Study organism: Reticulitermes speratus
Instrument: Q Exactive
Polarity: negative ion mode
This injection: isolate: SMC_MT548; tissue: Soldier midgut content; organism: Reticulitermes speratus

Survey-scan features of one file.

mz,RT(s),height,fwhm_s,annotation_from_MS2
700.491,1931,4.8e4,14,
738.507,1941,2.5e5,12,PE 36:4; C41H74NO8P [M-H]-
500.783,1943,8.3e4,10,
776.543,1945,2.4e5,13,
790.522,1945,8.7e4,17,
632.392,1950,7.7e4,15,
648.387,1950,6.3e4,13,
673.528,1950,4.7e4,21,
791.527,1950,4.2e4,17,
835.533,1952,9.6e4,12,
688.491,1956,1.7e5,12,
643.517,1962,5.5e5,18,
604.470,1962,1.4e5,10,
711.504,1964,6.0e4,16,
727.478,1964,4.4e4,12,
721.501,1966,5.1e4,10,
493.337,1968,4.3e4,17,
861.548,1970,7.7e5,12,
929.534,1970,7.2e4,12,
945.508,1970,4.6e4,12,
471.836,1975,4.1e4,611,
489.282,1976,8.5e5,20,
518.235,1976,5.3e5,16,
508.206,1976,2.6e5,19,
461.287,1976,8.7e4,19,
568.217,1976,7.0e4,16,
532.287,1976,6.0e4,15,
558.189,1976,5.4e4,16,
462.879,1976,4.3e4,460,
800.545,1976,4.2e4,12,
504.801,1976,3.8e4,14,
655.517,1976,3.7e4,16,
688.491,1978,7.5e5,12,
756.478,1978,1.0e5,12,
539.264,1978,7.8e4,20,
826.559,1978,7.2e4,14,
498.178,1978,6.0e4,20,
772.452,1978,5.6e4,12,
503.334,1978,3.8e4,15,
761.580,1983,5.7e4,14,
